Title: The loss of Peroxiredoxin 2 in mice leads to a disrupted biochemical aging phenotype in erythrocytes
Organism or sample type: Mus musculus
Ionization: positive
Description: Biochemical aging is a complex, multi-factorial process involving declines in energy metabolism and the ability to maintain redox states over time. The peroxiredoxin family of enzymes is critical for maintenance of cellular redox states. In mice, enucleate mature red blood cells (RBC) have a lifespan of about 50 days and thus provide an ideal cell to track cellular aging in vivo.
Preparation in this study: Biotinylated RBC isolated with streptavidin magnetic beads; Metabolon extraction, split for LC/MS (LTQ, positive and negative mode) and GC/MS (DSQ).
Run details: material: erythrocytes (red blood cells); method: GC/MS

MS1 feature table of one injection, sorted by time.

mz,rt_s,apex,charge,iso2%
217.2,801,7.6e4,-,-
311.0,801,1.4e5,-,-
325.2,801,8.6e4,-,-
267.1,801,8.6e4,-,-
117.1,801,7.7e4,-,-
133.1,801,1.6e5,-,-
55.1,801,1.2e5,-,-
273.2,802,1.5e5,-,-
274.2,802,1.1e5,1,-
548.6,802,9.0e4,1,-
177.2,802,7.4e4,-,-
217.2,802,6.9e4,-,-
155.3,802,1.1e5,-,-
156.2,802,1.1e5,-,-
99.9,802,7.8e4,-,-
128.1,802,7.2e4,-,-
317.2,802,6.7e4,-,-
346.2,802,1.5e5,-,-
209.2,802,1.4e5,-,-
191.3,802,1.1e5,-,-
342.1,802,1.0e5,-,-
134.1,802,1.0e5,-,-
132.2,802,9.3e4,-,-
206.0,802,7.9e4,-,-
324.8,802,7.6e4,-,-
186.1,802,1.1e5,-,-
298.1,802,9.3e4,-,-
69.0,803,8.7e4,-,-
146.0,803,9.1e4,-,-
193.0,803,1.1e5,-,-
204.3,803,1.0e5,-,-
283.1,804,7.2e4,-,-
128.8,804,6.7e4,-,-
210.3,804,7.9e4,-,-
77.1,804,1.0e5,-,-
59.1,804,7.7e4,-,-
132.7,804,6.7e4,-,-
311.3,804,2.4e5,1,-
146.6,804,1.5e5,-,-
149.1,805,7.9e4,-,-
298.9,805,1.1e5,-,-
148.1,806,9.8e4,-,-
205.4,806,8.2e4,-,-
72.2,806,1.7e5,-,-
132.3,806,7.0e4,-,-
325.1,806,6.6e4,-,-
96.3,806,9.5e4,-,-
267.1,806,9.1e4,-,-
93.0,806,9.0e4,-,-
204.1,807,6.5e4,-,-
71.2,807,1.0e5,-,-
146.5,807,9.3e4,-,-
355.2,807,6.8e4,-,-
57.0,807,6.8e4,-,-
72.5,808,2.5e5,-,-
135.1,808,9.1e4,-,-
205.4,808,8.7e4,-,-
93.2,808,6.7e4,-,-
59.1,808,8.7e4,-,-
69.1,808,8.0e4,-,-
205.9,810,8.8e4,-,-
95.2,811,8.4e4,-,-
129.3,811,7.6e4,-,-
314.1,811,7.0e4,-,-
429.1,811,8.2e4,-,-
72.4,812,1.8e5,-,-
206.4,813,1.7e5,-,-
355.2,813,7.1e4,-,-
57.2,813,6.6e4,-,-
96.7,813,9.3e4,-,-
96.1,814,1.1e5,-,-
148.9,814,7.2e4,-,-
116.1,814,8.2e4,-,-
145.3,814,6.5e4,-,-
146.3,814,7.3e4,-,-
205.9,815,8.9e4,-,-
283.1,815,8.1e4,-,-
193.1,815,1.1e5,-,-
72.0,815,6.9e4,-,-
221.1,815,1.1e5,-,-
355.2,816,8.5e4,-,-
429.2,816,7.7e4,-,-
341.1,816,1.7e5,-,-
146.7,816,1.5e5,-,-
203.3,817,1.6e5,-,-
135.2,817,7.3e4,-,-
131.1,817,7.0e4,-,-
206.6,817,3.3e5,-,-
204.8,818,7.4e4,-,-
221.2,818,8.6e4,-,-
95.2,818,7.0e4,-,-
204.2,819,1.3e5,-,-
217.3,819,1.1e5,-,-
129.0,819,7.3e4,-,-
149.1,819,7.2e4,-,-
325.0,819,6.8e4,-,-
300.2,819,6.6e4,-,-
265.1,819,6.4e4,-,-
193.2,820,7.9e4,-,-
117.1,820,7.6e4,-,-
205.6,820,6.7e4,-,-
131.0,821,6.8e4,-,-
267.3,821,8.4e4,-,-
148.4,821,7.2e4,-,-
193.0,821,1.2e5,-,-
267.0,821,1.1e5,-,-
59.1,821,7.1e4,-,-
313.1,821,6.6e4,-,-
315.1,822,1.0e5,-,-
342.2,822,7.8e4,-,-
204.2,823,1.0e5,-,-
96.1,823,1.2e5,-,-
280.7,824,1.6e5,-,-
146.5,824,1.2e5,-,-
148.0,824,9.8e4,-,-
355.2,824,9.0e4,-,-
265.2,824,6.6e4,-,-
206.0,825,1.3e5,-,-
149.1,825,8.9e4,-,-
132.4,825,8.7e4,-,-
342.3,825,7.3e4,-,-
311.3,825,7.0e4,-,-
128.9,825,9.3e4,-,-
148.1,826,7.7e4,-,-
204.1,826,6.8e4,-,-
206.4,826,2.6e5,-,-
72.5,826,2.4e5,-,-
133.1,826,1.3e5,-,-
341.4,826,1.2e5,-,-
342.1,826,6.8e4,-,-
129.2,827,9.4e4,-,-
327.0,827,8.4e4,1,-
355.1,827,7.4e4,-,-
267.1,828,1.1e5,-,-
95.1,828,6.7e4,-,-
146.5,829,1.3e5,-,-
300.1,829,1.2e5,-,-
135.1,830,7.2e4,-,-
221.3,830,1.0e5,-,-
55.2,831,1.1e5,-,-
311.4,831,1.1e5,-,-
77.0,831,9.6e4,-,-
144.2,831,9.0e4,-,-
131.0,831,1.5e5,-,-
116.1,831,8.6e4,-,-
69.2,831,7.3e4,-,-
128.3,831,7.4e4,-,-
205.3,832,1.0e5,-,-
204.2,832,9.9e4,-,-
57.1,832,6.9e4,-,-
429.3,832,7.4e4,1,-
117.1,833,8.6e4,-,-
190.3,833,6.8e4,-,-
163.0,833,6.7e4,-,-
299.1,834,2.4e5,-,-
96.2,834,1.0e5,-,-
146.7,834,1.6e5,-,-
221.2,834,1.5e5,-,-
355.0,834,1.1e5,1,18
190.8,835,1.6e5,-,-
204.0,835,1.2e5,-,-
429.1,835,8.0e4,-,-
71.3,835,6.5e4,-,-
93.1,835,9.2e4,-,-
135.1,835,7.8e4,-,-
203.3,835,8.4e4,-,-
59.1,835,8.2e4,-,-
223.0,835,6.6e4,-,-
129.2,836,7.8e4,-,-
103.0,836,7.3e4,-,-
133.4,836,7.9e4,-,-
429.4,836,1.0e5,-,-
192.3,836,7.5e4,-,-
267.0,837,9.5e4,-,-
95.4,837,9.2e4,-,-
149.3,837,7.2e4,-,-
265.1,838,7.3e4,-,-
206.3,838,1.6e5,-,-
95.1,838,8.3e4,-,-
205.1,838,8.1e4,-,-
266.7,839,8.3e4,-,-
217.1,839,7.1e4,-,-
431.0,839,7.5e4,-,-
280.4,839,7.5e4,-,-
59.1,839,7.4e4,-,-
69.1,840,9.2e4,-,-
314.2,841,7.2e4,-,-
221.2,841,1.5e5,-,-
203.4,841,6.5e4,-,-
72.2,841,1.2e5,-,-
119.0,841,9.0e4,-,-
206.4,841,2.3e5,-,-
300.1,841,1.0e5,-,-
135.1,842,6.7e4,-,-
343.0,842,7.3e4,-,-
97.1,843,8.4e4,-,-
149.1,843,8.0e4,-,-
146.3,843,8.6e4,-,-
74.0,843,1.2e5,-,-
148.2,844,1.1e5,-,-
355.3,844,9.2e4,-,-
177.2,845,6.6e4,-,-
204.2,845,1.2e5,-,-
210.1,845,7.4e4,-,-
251.0,845,6.7e4,1,-
72.2,845,1.4e5,-,-
190.3,846,7.2e4,-,-
265.1,846,8.4e4,-,-
176.8,846,6.8e4,-,-
132.6,847,1.0e5,-,-
429.1,847,9.4e4,-,-
416.3,847,7.1e4,-,-
132.2,848,7.0e4,-,-
341.3,848,1.8e5,-,-
325.1,848,1.1e5,-,-
326.1,848,8.1e4,-,-
149.1,848,7.6e4,-,-
220.9,849,8.7e4,-,-
135.2,849,7.9e4,-,-
195.1,849,6.6e4,-,-
205.5,849,1.5e5,-,-
77.2,850,9.0e4,-,-
267.1,850,1.4e5,-,-
97.1,850,6.9e4,-,-
146.2,850,7.5e4,-,-
369.4,850,6.5e4,-,-
149.2,850,1.1e5,1,-
282.9,850,9.2e4,-,-
163.0,851,8.0e4,-,-
72.3,851,1.7e5,-,-
204.3,851,9.9e4,-,-
177.0,852,8.8e4,-,-
178.9,852,6.6e4,-,-
93.0,852,1.1e5,-,-
206.0,852,1.2e5,-,-
132.2,853,6.6e4,-,-
429.2,853,1.0e5,-,-
163.0,853,7.0e4,-,-
280.3,853,1.1e5,-,-
266.2,853,8.0e4,-,-
258.2,853,2.6e5,-,-
243.1,853,2.1e5,-,-
191.1,853,2.0e5,-,-
192.1,853,1.8e5,-,-
129.1,853,1.5e5,-,-
217.2,853,1.3e5,-,-
225.1,853,9.5e4,-,-
257.2,853,9.1e4,-,-
195.1,853,8.9e4,-,-
239.4,853,8.7e4,-,-
297.7,853,7.4e4,-,-
279.5,853,7.3e4,-,-
132.9,854,2.2e5,-,-
259.2,854,1.3e5,-,-
170.2,854,1.3e5,-,-
314.2,854,1.2e5,-,-
148.0,854,1.2e5,-,-
244.2,854,1.1e5,1,-
194.0,854,1.0e5,-,-
298.2,854,9.8e4,-,-
145.3,854,9.1e4,-,-
215.2,854,7.4e4,-,-
103.0,854,6.5e4,-,-
211.1,854,9.3e4,-,-
210.4,854,8.5e4,-,-
217.4,854,6.6e4,-,-
205.1,854,1.0e5,-,-
340.4,854,8.9e4,-,-
119.2,854,6.5e4,-,-
77.0,854,9.7e4,-,-
75.9,854,7.6e4,-,-
117.0,855,9.9e4,-,-
206.3,855,2.4e5,-,-
280.7,855,2.0e5,-,-
428.8,855,7.8e4,-,-
67.1,855,6.8e4,-,-
128.7,855,7.5e4,-,-
324.9,856,1.0e5,-,-
135.1,856,1.0e5,-,-
205.9,856,1.3e5,-,-
343.0,856,1.0e5,-,-
97.1,856,1.1e5,-,-
280.7,857,2.6e5,-,-
71.2,857,8.9e4,-,-
249.0,857,7.4e4,-,-
206.2,857,1.9e5,-,-
312.9,857,9.6e4,-,-
429.2,857,1.2e5,-,-
204.4,857,8.5e4,-,-
95.1,858,9.0e4,-,-
315.3,858,7.2e4,-,-
96.8,859,8.2e4,-,-
243.2,859,7.0e4,-,-
205.2,859,1.6e5,-,-
130.9,859,7.2e4,-,-
298.3,859,1.2e5,-,-
131.2,859,1.1e5,-,-
59.1,859,9.0e4,-,-
357.2,859,7.8e4,-,-
179.1,859,6.9e4,-,-
300.2,860,9.4e4,-,-
134.0,860,7.1e4,-,-
401.1,860,6.6e4,-,-
96.3,860,1.5e5,-,-
221.1,860,1.4e5,-,-
129.2,860,1.2e5,-,-
327.5,860,8.6e4,-,-
118.8,860,7.5e4,-,-
343.0,860,9.3e4,-,-
430.2,861,6.8e4,-,-
132.2,861,9.3e4,-,-
265.0,861,8.6e4,-,-
115.1,861,6.5e4,-,-
146.2,861,1.7e5,-,-
342.1,862,1.9e5,-,-
340.4,862,1.3e5,-,-
355.0,862,1.2e5,-,-
77.1,862,1.0e5,-,-
355.3,862,1.1e5,-,-
298.8,862,9.9e4,-,-
149.1,862,9.2e4,-,-
132.6,862,9.1e4,-,-
265.2,863,1.2e5,-,-
104.3,863,8.4e4,-,-
204.0,863,8.4e4,-,-
314.3,863,7.2e4,-,-
206.2,864,3.4e5,-,-
267.1,864,1.4e5,-,-
258.2,864,1.3e5,-,-
55.1,864,1.2e5,-,-
210.0,864,1.1e5,-,-
249.2,864,1.0e5,-,-
236.1,864,8.8e4,-,-
297.0,864,6.8e4,-,-
230.2,864,3.0e5,1,15
192.1,864,1.6e5,-,-
211.1,864,1.1e5,-,-
243.2,864,8.4e4,1,-
279.5,864,8.4e4,-,-
145.1,864,8.2e4,-,-
312.9,864,7.9e4,-,-
176.6,864,7.7e4,-,-
119.1,864,7.3e4,-,-
72.2,864,2.5e5,-,-
222.3,864,9.6e4,-,-
69.1,864,8.1e4,-,-
301.1,864,7.8e4,1,-
176.0,864,6.7e4,-,-
430.4,865,6.7e4,-,-
102.9,865,7.9e4,-,-
251.1,865,6.7e4,-,-
129.1,865,1.1e5,-,-
217.3,865,7.1e4,-,-
117.0,866,9.6e4,-,-
131.1,866,1.3e5,-,-
96.9,866,8.5e4,-,-
71.1,866,7.6e4,-,-
194.1,866,6.5e4,-,-
135.2,866,1.3e5,-,-
315.1,866,6.9e4,-,-
266.0,866,6.7e4,-,-
295.1,866,6.5e4,-,-
163.1,867,7.8e4,-,-
146.0,867,9.8e4,-,-
267.3,867,1.4e5,-,-
265.0,867,1.4e5,-,-
401.1,867,6.4e4,-,-
205.7,868,1.6e5,-,-
148.2,868,1.4e5,-,-
429.4,868,1.3e5,-,-
95.1,868,8.7e4,-,-
55.0,868,8.4e4,-,-
284.3,868,7.9e4,-,-
76.9,868,9.2e4,-,-
356.1,868,8.4e4,-,-
249.1,868,9.2e4,-,-
96.0,868,1.9e5,-,-
190.5,868,1.3e5,-,-
77.6,868,8.7e4,-,-
251.0,868,8.4e4,-,-
315.3,869,6.9e4,-,-
355.1,869,1.3e5,-,-
326.0,869,8.1e4,-,-
295.1,869,7.8e4,-,-
266.2,869,6.5e4,-,-
192.4,870,8.5e4,-,-
430.2,870,7.0e4,-,-
204.5,870,9.6e4,-,-
132.0,870,7.2e4,-,-
280.5,870,1.7e5,-,-
133.9,871,6.6e4,-,-
77.1,871,9.1e4,-,-
203.7,871,7.2e4,-,-
203.3,871,8.9e4,-,-
253.1,871,7.2e4,-,-
415.2,872,8.4e4,-,-
67.0,872,6.9e4,-,-
146.1,872,1.2e5,-,-
269.0,872,7.9e4,-,-
268.0,872,7.5e4,-,-
